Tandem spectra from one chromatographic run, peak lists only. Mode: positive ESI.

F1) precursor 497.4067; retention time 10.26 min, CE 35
89.060 : 23
114.066 : 1000
115.070 : 25

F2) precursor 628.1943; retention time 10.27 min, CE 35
73.047 : 951
91.057 : 174
114.073 : 161
149.045 : 181
167.056 : 63
223.064 : 710
224.064 : 64
225.043 : 277
266.999 : 180
268.979 : 65
281.051 : 322
285.010 : 824
286.010 : 134
299.062 : 374
300.063 : 71
322.078 : 48
341.018 : 159
342.021 : 57
355.070 : 1000
356.071 : 281
359.030 : 242
360.031 : 48

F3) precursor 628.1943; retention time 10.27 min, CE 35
73.047 : 1000
91.057 : 223
114.073 : 159
149.045 : 119
223.064 : 469
224.063 : 190
225.043 : 140
225.060 : 112
266.999 : 110
281.051 : 199
282.051 : 115
285.010 : 518
286.010 : 302
287.007 : 173
299.062 : 233
300.062 : 192
341.018 : 123
355.070 : 531
356.071 : 623
357.068 : 344
359.029 : 178
360.029 : 187

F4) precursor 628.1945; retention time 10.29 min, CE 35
73.047 : 1000
74.046 : 49
91.057 : 154
114.073 : 132
149.045 : 170
167.056 : 52
223.064 : 712
224.064 : 102
225.043 : 276
266.999 : 204
268.978 : 96
281.051 : 330
282.051 : 63
285.010 : 979
286.009 : 175
299.062 : 482
300.062 : 123
341.018 : 194
355.070 : 999
356.071 : 309
359.029 : 294
360.030 : 62

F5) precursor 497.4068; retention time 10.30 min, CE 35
89.060 : 48
114.066 : 1000
115.069 : 39
133.086 : 22

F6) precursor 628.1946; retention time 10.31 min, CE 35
73.047 : 1000
74.046 : 102
91.057 : 221
114.074 : 137
149.045 : 146
223.064 : 477
224.064 : 179
225.043 : 153
226.043 : 105
281.051 : 176
282.051 : 109
285.010 : 529
286.009 : 334
287.007 : 163
299.061 : 297
300.062 : 175
301.060 : 118
355.070 : 543
356.071 : 548
357.067 : 358
359.029 : 148
360.029 : 191

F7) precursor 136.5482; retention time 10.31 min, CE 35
53.045 : 709
55.990 : 682
75.891 : 688
91.054 : 1000

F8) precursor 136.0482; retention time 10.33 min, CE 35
65.899 : 13
136.048 : 1000

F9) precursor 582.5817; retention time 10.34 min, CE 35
88.076 : 83
102.092 : 28
298.311 : 853
299.314 : 1000
300.318 : 104
311.295 : 665
312.298 : 854
313.301 : 86
316.321 : 42
317.325 : 64

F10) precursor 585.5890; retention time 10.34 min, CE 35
64.955 : 50
88.076 : 57
102.091 : 35
298.311 : 505
299.139 : 34
299.314 : 1000
300.317 : 603
301.320 : 44
311.295 : 432
312.298 : 834
313.301 : 568
314.304 : 45
316.320 : 25
317.324 : 71
318.327 : 45
585.592 : 185

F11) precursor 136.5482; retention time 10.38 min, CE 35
53.925 : 454
68.983 : 400
91.054 : 1000
95.060 : 692
118.071 : 367
120.081 : 481

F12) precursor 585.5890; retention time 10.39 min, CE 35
64.955 : 51
73.028 : 45
88.076 : 98
89.060 : 35
102.091 : 34
133.086 : 23
283.263 : 184
284.266 : 54
298.311 : 591
299.314 : 1000
300.317 : 593
301.319 : 35
311.295 : 658
312.275 : 27
312.298 : 898
312.322 : 26
313.301 : 599
314.304 : 50
316.320 : 32
317.324 : 53
318.328 : 39
585.592 : 186

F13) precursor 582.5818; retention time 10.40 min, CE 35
88.076 : 97
102.091 : 36
283.264 : 96
298.311 : 911
299.314 : 1000
300.317 : 119
311.295 : 761
312.298 : 934
313.301 : 80
316.321 : 53
317.324 : 61

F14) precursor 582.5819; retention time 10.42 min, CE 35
73.028 : 25
88.076 : 90
89.060 : 20
102.091 : 30
283.263 : 161
284.266 : 30
298.311 : 898
299.314 : 1000
300.318 : 73
311.295 : 795
312.298 : 818
313.301 : 96
316.321 : 31
317.325 : 67

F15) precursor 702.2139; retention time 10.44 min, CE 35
91.057 : 180
114.073 : 221
149.045 : 264
167.055 : 65
223.064 : 542
224.064 : 69
225.043 : 325
266.999 : 80
268.979 : 73
281.051 : 289
282.051 : 59
285.010 : 820
286.010 : 136
299.062 : 534
300.062 : 117
308.027 : 69
341.018 : 356
342.018 : 79
355.070 : 1000
356.071 : 236
359.028 : 601
360.029 : 140

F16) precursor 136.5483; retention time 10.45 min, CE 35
91.054 : 775
94.065 : 385
95.060 : 1000
116.902 : 326
118.940 : 333

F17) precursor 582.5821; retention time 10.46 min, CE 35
73.028 : 25
88.076 : 72
89.060 : 38
102.091 : 30
133.086 : 28
283.263 : 239
298.311 : 823
299.314 : 1000
300.317 : 90
311.295 : 729
312.298 : 847
312.322 : 22
313.301 : 107
316.321 : 53
317.325 : 43

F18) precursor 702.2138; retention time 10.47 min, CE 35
91.057 : 186
114.073 : 191
149.045 : 331
167.056 : 96
223.064 : 605
224.064 : 90
225.043 : 248
266.999 : 125
268.978 : 63
281.051 : 346
282.052 : 67
285.010 : 878
286.010 : 165
299.062 : 579
300.063 : 105
308.025 : 76
341.018 : 338
342.019 : 83
355.070 : 1000
356.070 : 265
359.029 : 656
360.029 : 165

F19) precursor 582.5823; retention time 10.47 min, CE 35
73.029 : 33
88.076 : 83
89.060 : 50
102.092 : 33
133.086 : 33
283.263 : 201
298.310 : 853
299.314 : 1000
300.318 : 80
311.295 : 717
312.274 : 20
312.298 : 807
313.301 : 71
316.321 : 45
317.324 : 44

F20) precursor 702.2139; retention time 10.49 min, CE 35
91.057 : 178
114.073 : 142
149.045 : 274
167.055 : 88
223.064 : 549
225.043 : 286
267.000 : 156
268.979 : 78
281.051 : 346
282.052 : 83
285.010 : 846
286.010 : 168
299.062 : 567
300.062 : 81
308.026 : 62
341.018 : 366
342.018 : 83
355.070 : 1000
356.071 : 258
359.029 : 638
360.029 : 145
382.045 : 75

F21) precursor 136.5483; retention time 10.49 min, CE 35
55.075 : 348
91.054 : 1000
95.060 : 386

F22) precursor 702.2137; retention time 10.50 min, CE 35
91.057 : 191
114.073 : 179
149.045 : 280
167.055 : 102
223.064 : 630
224.065 : 74
225.043 : 320
266.999 : 190
268.979 : 70
281.051 : 397
282.052 : 67
285.010 : 854
286.009 : 164
299.062 : 604
300.063 : 143
308.026 : 71
341.018 : 408
342.018 : 97
355.070 : 1000
356.071 : 303
359.029 : 686
360.029 : 155

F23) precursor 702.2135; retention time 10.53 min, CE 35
91.057 : 206
114.073 : 184
149.045 : 285
167.056 : 79
223.064 : 566
224.065 : 71
225.043 : 267
267.000 : 150
268.979 : 64
281.051 : 361
282.052 : 77
285.010 : 861
286.010 : 168
299.062 : 688
300.062 : 93
341.018 : 437
342.020 : 85
355.070 : 1000
356.070 : 242
359.029 : 565
360.029 : 159
382.045 : 89

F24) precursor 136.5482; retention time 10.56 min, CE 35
64.936 : 481
91.054 : 596
95.060 : 1000

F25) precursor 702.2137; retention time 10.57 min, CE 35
91.057 : 165
114.073 : 130
149.045 : 275
167.056 : 76
223.064 : 559
224.065 : 61
225.043 : 332
267.000 : 163
281.051 : 412
282.052 : 88
285.010 : 815
286.010 : 144
299.062 : 591
300.061 : 96
308.026 : 83
341.018 : 384
342.018 : 129
355.070 : 1000
356.071 : 300
359.029 : 702
360.029 : 129
382.045 : 67

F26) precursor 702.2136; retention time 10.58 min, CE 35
91.057 : 327
114.073 : 302
149.045 : 529
223.064 : 692
224.064 : 236
225.043 : 359
266.999 : 186
281.051 : 458
282.051 : 273
285.010 : 991
286.010 : 576
287.007 : 225
299.062 : 613
300.062 : 385
341.018 : 393
342.018 : 246
355.070 : 1000
356.071 : 833
357.068 : 506
359.029 : 646
360.029 : 525
361.027 : 283

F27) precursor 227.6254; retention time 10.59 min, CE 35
114.066 : 1000
115.070 : 49

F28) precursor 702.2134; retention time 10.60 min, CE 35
91.057 : 167
114.073 : 168
149.045 : 283
167.056 : 62
223.064 : 643
224.065 : 69
225.043 : 277
266.999 : 175
268.979 : 67
281.051 : 429
285.010 : 821
286.010 : 162
299.062 : 584
300.063 : 96
308.026 : 64
341.018 : 402
342.020 : 112
355.070 : 1000
356.071 : 260
359.029 : 575
360.029 : 160
382.045 : 79

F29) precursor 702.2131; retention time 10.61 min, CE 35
91.057 : 129
114.073 : 130
149.045 : 292
167.055 : 89
223.064 : 579
224.065 : 54
225.043 : 252
266.999 : 120
281.052 : 396
282.053 : 74
285.010 : 723
286.010 : 131
299.062 : 484
300.062 : 118
308.027 : 57
341.018 : 371
342.018 : 99
355.070 : 1000
356.071 : 260
359.029 : 577
360.029 : 135
382.045 : 71

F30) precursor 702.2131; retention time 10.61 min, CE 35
91.057 : 289
114.073 : 237
149.045 : 542
223.064 : 798
224.065 : 274
225.043 : 361
266.999 : 198
281.051 : 479
282.051 : 247
285.010 : 1000
286.010 : 524
287.007 : 286
299.062 : 679
300.062 : 398
341.018 : 368
342.018 : 296
355.071 : 924
356.071 : 804
357.068 : 464
359.029 : 622
360.029 : 514
361.026 : 258

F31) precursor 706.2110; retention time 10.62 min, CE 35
75.044 : 427
91.057 : 570
114.073 : 483
149.045 : 458
223.064 : 849
224.064 : 470
225.060 : 448
281.052 : 435
285.010 : 807
286.010 : 777
287.007 : 865
299.062 : 629
300.063 : 626
301.059 : 625
355.070 : 675
356.071 : 888
357.068 : 1000
358.068 : 822
359.029 : 427
360.028 : 496
361.027 : 863
362.026 : 609

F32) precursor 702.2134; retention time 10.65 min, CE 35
91.057 : 154
114.074 : 155
149.045 : 258
223.064 : 553
224.064 : 73
225.043 : 262
266.999 : 165
268.979 : 75
281.052 : 391
282.053 : 59
285.010 : 843
286.009 : 128
299.062 : 551
300.063 : 119
324.987 : 74
341.018 : 376
342.018 : 80
355.070 : 1000
356.071 : 299
359.029 : 647
360.029 : 119
382.045 : 76

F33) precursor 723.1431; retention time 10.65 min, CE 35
114.067 : 930
162.011 : 1000
445.205 : 935
495.267 : 968

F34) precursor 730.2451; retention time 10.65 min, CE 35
89.060 : 1000
96.921 : 598
271.840 : 685
285.908 : 663
302.137 : 584
343.414 : 590
500.453 : 745

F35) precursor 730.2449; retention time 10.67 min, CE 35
83.916 : 310
86.097 : 295
89.060 : 1000
133.086 : 557
175.866 : 338
233.902 : 298
385.749 : 367
543.678 : 342
677.488 : 318
682.198 : 309

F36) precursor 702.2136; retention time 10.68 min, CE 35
91.057 : 223
114.073 : 219
149.045 : 259
167.056 : 104
223.064 : 578
224.064 : 93
225.043 : 312
267.000 : 89
281.051 : 379
282.052 : 70
285.010 : 930
286.010 : 173
299.062 : 595
300.062 : 121
322.078 : 72
341.018 : 353
342.018 : 82
355.070 : 1000
356.071 : 319
359.029 : 658
360.029 : 197
382.045 : 78

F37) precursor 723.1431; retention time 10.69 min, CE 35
114.066 : 569
114.843 : 276
125.149 : 273
443.406 : 304
495.266 : 1000
635.704 : 340
651.814 : 308

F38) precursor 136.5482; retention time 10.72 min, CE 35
62.012 : 314
83.929 : 274
91.054 : 1000
117.007 : 274

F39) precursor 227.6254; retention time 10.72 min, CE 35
114.066 : 1000
115.070 : 44

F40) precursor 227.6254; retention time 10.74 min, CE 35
114.066 : 1000
115.070 : 47

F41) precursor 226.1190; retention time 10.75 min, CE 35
114.066 : 1000
115.070 : 47

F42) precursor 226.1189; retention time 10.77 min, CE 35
114.066 : 1000
115.070 : 42

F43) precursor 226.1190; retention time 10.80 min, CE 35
114.066 : 1000
115.070 : 41

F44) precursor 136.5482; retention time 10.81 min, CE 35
73.926 : 423
83.118 : 441
91.054 : 1000
124.885 : 456

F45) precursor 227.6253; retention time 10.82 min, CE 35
114.066 : 1000
115.070 : 42

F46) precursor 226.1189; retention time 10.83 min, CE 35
114.066 : 1000
115.070 : 43

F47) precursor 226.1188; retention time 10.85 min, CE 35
114.066 : 1000
115.070 : 48

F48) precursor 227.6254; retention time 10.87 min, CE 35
90.977 : 21
114.066 : 1000
115.070 : 44

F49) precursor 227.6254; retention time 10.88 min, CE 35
90.977 : 23
114.066 : 1000
115.070 : 40

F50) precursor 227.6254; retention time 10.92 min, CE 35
90.977 : 20
114.066 : 1000
115.070 : 46

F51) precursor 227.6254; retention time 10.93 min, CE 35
90.977 : 23
114.066 : 1000
115.070 : 42

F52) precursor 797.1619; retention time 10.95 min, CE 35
200.912 : 786
204.902 : 768
291.025 : 1000
648.132 : 880
667.646 : 817

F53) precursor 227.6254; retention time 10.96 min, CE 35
90.977 : 21
114.066 : 1000
115.070 : 43

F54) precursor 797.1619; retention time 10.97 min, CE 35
114.066 : 943
175.002 : 553
227.201 : 1000
258.075 : 534
294.885 : 538
321.163 : 503
328.021 : 506
340.054 : 567
341.066 : 506
386.705 : 498
412.743 : 517
425.057 : 519
432.862 : 540
618.397 : 497
732.168 : 657

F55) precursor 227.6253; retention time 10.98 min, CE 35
114.066 : 1000
115.070 : 47

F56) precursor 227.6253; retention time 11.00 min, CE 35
90.977 : 31
114.066 : 1000
115.070 : 47

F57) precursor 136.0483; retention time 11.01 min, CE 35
117.932 : 11
136.048 : 1000

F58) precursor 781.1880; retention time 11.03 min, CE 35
86.911 : 35
113.852 : 20
194.055 : 20
285.010 : 19
459.334 : 19
781.188 : 1000

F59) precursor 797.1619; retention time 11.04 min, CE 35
286.906 : 811
288.688 : 1000
505.679 : 774
523.535 : 856

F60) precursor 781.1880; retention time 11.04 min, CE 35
143.867 : 25
291.039 : 20
343.256 : 21
748.565 : 26
781.188 : 1000

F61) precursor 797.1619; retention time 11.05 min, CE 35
94.347 : 45
98.883 : 40
105.341 : 35
190.207 : 40
226.333 : 49
226.346 : 72
226.357 : 139
226.374 : 1000
226.401 : 62
226.413 : 65
435.397 : 38

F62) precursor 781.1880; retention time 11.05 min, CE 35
86.911 : 1000
87.022 : 730
153.065 : 556
173.183 : 559

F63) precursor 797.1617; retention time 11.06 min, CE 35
173.850 : 943
180.865 : 1000
229.934 : 853
594.210 : 899

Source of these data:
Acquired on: Thermo Orbitrap Exploris 480
Study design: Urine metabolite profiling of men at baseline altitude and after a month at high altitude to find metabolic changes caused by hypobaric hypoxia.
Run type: pooled QC
Run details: material: Urine; chromatography: Reversed phase; ACQUITY UPLC HSS C18 (100 x 2.1mm,1.8um)
Title: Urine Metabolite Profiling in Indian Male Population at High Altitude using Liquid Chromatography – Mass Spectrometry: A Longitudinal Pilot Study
